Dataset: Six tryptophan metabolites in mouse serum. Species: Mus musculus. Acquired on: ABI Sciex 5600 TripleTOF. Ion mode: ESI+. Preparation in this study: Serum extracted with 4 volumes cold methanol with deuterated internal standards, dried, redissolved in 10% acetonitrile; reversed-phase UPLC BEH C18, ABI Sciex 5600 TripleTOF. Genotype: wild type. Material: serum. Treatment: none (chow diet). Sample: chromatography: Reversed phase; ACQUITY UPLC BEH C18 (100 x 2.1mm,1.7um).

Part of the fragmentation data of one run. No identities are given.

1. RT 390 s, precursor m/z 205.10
strong (>30%): 130.0635
medium (5-30%): 77.0385 103.0555 115.0551 118.0633 128.0500 132.0772 159.0608
weak (<5%): 117.0585 131.0701 142.0302 142.0656 146.0630 188.0750

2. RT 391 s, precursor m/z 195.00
strong (>30%): 77.0408 91.0519 121.0596 125.0911 149.0790 149.0895 163.0488 177.0950
medium (5-30%): 81.0660 117.0751

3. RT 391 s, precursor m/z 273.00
strong (>30%): 95.0497 107.0503 123.0411 126.0781 151.0305 151.0548 179.0326 185.0638 219.1392 255.0641
medium (5-30%): 77.0352 77.0421 93.0704 153.0145 153.0250 225.0545 245.0861

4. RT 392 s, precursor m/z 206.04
strong (>30%): 118.0643 130.0637 170.0586 188.0694
medium (5-30%): 91.0536 115.0529 117.0554 131.0706 132.0791 142.0644 143.0710 144.0790 146.0586 160.0746
weak (<5%): 77.0374 103.0527 116.0551 128.0482

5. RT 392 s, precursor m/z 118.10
strong (>30%): 58.0645 72.9360
medium (5-30%): 55.9330 59.0727 65.0375 71.9296 89.9383 91.0535
weak (<5%): 56.9388 57.9355 59.0814 59.9294 72.0802 89.0359 90.0445 100.9436

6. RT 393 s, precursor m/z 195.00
strong (>30%): 79.0535 135.0826 163.0807 177.0914
medium (5-30%): 91.0508 136.0489

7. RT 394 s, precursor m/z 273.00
strong (>30%): 107.0484 120.9720 123.0448 196.9890 214.9969
medium (5-30%): 55.9342 67.0558 72.9396 77.0374 94.9553 95.0477 113.9740 117.0686 125.0066 148.9715 150.9853 151.0326 152.9963 153.0155 167.0264 168.9944 169.9957 171.0070 179.0343 197.9915 201.1211 219.1291 227.0689 245.1029 255.0649
weak (<5%): 65.0397 114.9833 148.9856 169.9901 225.0491 255.1600

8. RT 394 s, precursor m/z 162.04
strong (>30%): 70.0621 73.0283 116.0701
medium (5-30%): 116.0454 131.0688 134.0653
weak (<5%): 58.9408 89.0350 120.0766

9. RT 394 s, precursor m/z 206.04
strong (>30%): 118.0637 130.0638 146.0577 170.0575 188.0693
medium (5-30%): 91.0520 103.0518 115.0505 117.0552 131.0685 132.0786 142.0632 143.0724 144.0762 160.0755
weak (<5%): 77.0387 102.0486 117.0735 131.0761 170.1074

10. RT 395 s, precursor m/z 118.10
strong (>30%): 58.0653 72.9369
medium (5-30%): 55.9326 59.0729 71.9304 89.9382
weak (<5%): 59.9278 76.9354 91.0596 100.9401

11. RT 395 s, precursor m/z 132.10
strong (>30%): 71.9295 72.9319 73.9364 86.0935 90.9022
medium (5-30%): 55.9341 56.9349 62.9269 77.0375 89.9420 90.9411 113.9488
weak (<5%): 62.9346

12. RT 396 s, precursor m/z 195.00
strong (>30%): 136.0456 145.0271 149.0787 163.0746
medium (5-30%): 79.0557 149.0959 177.0498 177.0897

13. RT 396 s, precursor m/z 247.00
strong (>30%): 159.0918 201.1093
medium (5-30%): 118.0616 128.0627 130.0677 132.0759 146.0527 146.0580 159.9476 169.9923 188.0809 201.0965 205.0869 205.1021 229.0875 244.0829

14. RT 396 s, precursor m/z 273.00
strong (>30%): 120.9728 128.9850 171.0057 181.0220 196.9874 214.9999
medium (5-30%): 55.9347 77.0366 97.0646 107.0463 110.9760 123.0475 125.0011 127.9748 129.9594 138.9837 143.0029 144.0112 148.9696 151.0716 152.9861 153.0123 153.0236 168.9888 176.9689 178.9740 181.0060 183.0333 185.0583 200.0105 255.1335
weak (<5%): 67.0507 85.0281 126.9398 148.9830 152.9957

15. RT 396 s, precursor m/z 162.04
strong (>30%): 73.0279 116.0709
medium (5-30%): 70.0669
weak (<5%): 144.0624

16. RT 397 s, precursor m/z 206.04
strong (>30%): 115.0593 118.0626 130.0582 144.0770 146.0601 170.0542 188.0682
medium (5-30%): 107.0690 116.0537 118.0842 130.0666 142.0718 147.0613 160.0940 170.0632 189.0709

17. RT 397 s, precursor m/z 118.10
strong (>30%): 58.0652 72.9369
medium (5-30%): 55.9359 59.0722 71.9292 89.9398
weak (<5%): 72.0821 76.9298

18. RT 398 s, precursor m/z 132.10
strong (>30%): 55.9342 72.9346 86.0958 90.9009
medium (5-30%): 56.9350 56.9638 62.9276 71.9320 73.9343 73.9447 90.9362 103.9511 113.9542

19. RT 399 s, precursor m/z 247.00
strong (>30%): 130.0639 132.0798 146.0597 159.0905 188.0691 201.1012 205.0963
medium (5-30%): 115.0536 117.0604 118.0645 142.0641 144.0795 169.0727 170.0595 187.0855 229.0952
weak (<5%): 143.0722 158.0851 160.0729 183.0887 184.0757 211.0836 244.1803

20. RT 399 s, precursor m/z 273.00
strong (>30%): 128.9847 181.0180 183.0305
medium (5-30%): 95.0882 113.9622 114.9841 117.0526 127.9823 129.9521 129.9594 186.9246 200.0065 200.1133 215.0019
weak (<5%): 151.0456

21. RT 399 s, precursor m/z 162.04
strong (>30%): 73.0271
medium (5-30%): 70.0670 78.0396 89.0346 116.0691 120.0799 144.0603
weak (<5%): 58.0681 134.0702

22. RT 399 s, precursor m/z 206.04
strong (>30%): 119.0690 130.0629 144.0744 147.0600 189.0696
medium (5-30%): 73.0258 89.0313 91.0525 115.0488 117.0586 118.0628 132.0869 133.0835 145.0812 146.0673 147.0691 160.0794 164.9015 171.0657
weak (<5%): 55.0158 132.0731 143.0709 170.0601

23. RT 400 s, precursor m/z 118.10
strong (>30%): 58.0648 59.0719 72.9353
medium (5-30%): 55.9334 71.9289 72.0797 89.9371 91.0516
weak (<5%): 59.9300 61.9244 63.0256 65.0395 76.9294 100.9423

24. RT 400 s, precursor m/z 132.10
strong (>30%): 72.9335 90.9023 117.0566
medium (5-30%): 51.0214 55.9330 56.9351 62.9278 71.9297 73.9369 89.9420 90.0437 90.9379 103.9553 113.9560
weak (<5%): 77.0334

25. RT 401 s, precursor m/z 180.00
strong (>30%): 180.0842 180.1024

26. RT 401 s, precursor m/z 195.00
strong (>30%): 77.0355 145.0296 149.0895 177.0516
medium (5-30%): 89.0387 91.0484 117.0307 117.0358 119.0868 121.0604 121.0752 123.0103 147.0405 149.0611 163.0779

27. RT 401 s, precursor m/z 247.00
strong (>30%): 130.0632 132.0789 146.0585 159.0901 188.0692 201.1011 205.0956 229.0957
medium (5-30%): 115.0527 117.0565 118.0631 142.0642 143.0721 144.0795 170.0581 187.0842
weak (<5%): 158.0809 160.0744 169.0760 183.0890 184.0754 211.0897 230.0801

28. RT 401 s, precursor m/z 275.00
strong (>30%): 55.9330 126.9498 127.9537 171.0860 185.9587 185.9677
medium (5-30%): 143.9468

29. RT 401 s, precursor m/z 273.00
strong (>30%): 255.0701
medium (5-30%): 227.0313

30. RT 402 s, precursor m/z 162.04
strong (>30%): 73.0274 116.0689
medium (5-30%): 57.9344 70.0601 70.0674 91.0552 99.9644 118.0639 144.0689

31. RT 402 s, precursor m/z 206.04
strong (>30%): 118.0693 119.0638 130.0627 189.0746
medium (5-30%): 55.9336 116.0473 116.0549 117.0596 147.0626 147.0688 171.0557 188.0300

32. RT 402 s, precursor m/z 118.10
strong (>30%): 58.0644 59.0732 72.9353
medium (5-30%): 55.9328 71.9290 89.9390
weak (<5%): 56.0519 56.9370 76.9261 91.0551

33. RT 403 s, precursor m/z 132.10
strong (>30%): 90.9026
medium (5-30%): 55.9342 62.9265 71.9277 72.9298 72.9381 73.9365 86.0947 89.9369 90.9396
weak (<5%): 113.9554 117.0538

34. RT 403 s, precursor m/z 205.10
strong (>30%): 91.0517 118.0641 144.0831 146.0589 188.0670
medium (5-30%): 91.0573 115.0511 117.0569 117.0677 132.0795 142.0702 143.0702 144.0443 149.0173 159.0875 170.0602
weak (<5%): 77.0409

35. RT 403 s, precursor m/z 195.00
strong (>30%): 77.0411 91.0576 93.0698 136.0413 149.1064 163.0765 177.0914
medium (5-30%): 51.0235 177.0595

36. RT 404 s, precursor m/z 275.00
strong (>30%): 113.9405 129.0684 172.8664 175.0825 185.9650
medium (5-30%): 89.9400 215.8160 233.9770

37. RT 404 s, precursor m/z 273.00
strong (>30%): 144.0418 231.8351
medium (5-30%): 114.1280

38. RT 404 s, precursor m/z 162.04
strong (>30%): 73.0273 116.0500 117.0601 118.0648 144.0437
medium (5-30%): 70.0645 89.0358 91.0530 115.9494 116.0722 144.0640
weak (<5%): 57.9318 70.0612

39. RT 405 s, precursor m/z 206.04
strong (>30%): 73.0321 130.0631 143.0737 188.1047
medium (5-30%): 118.0672 170.0641

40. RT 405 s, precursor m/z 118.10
strong (>30%): 58.0642 72.9357
medium (5-30%): 55.9344 59.0722 59.9286 71.9289 89.9390
weak (<5%): 57.8888 57.9344 76.9284 89.9475 91.0534
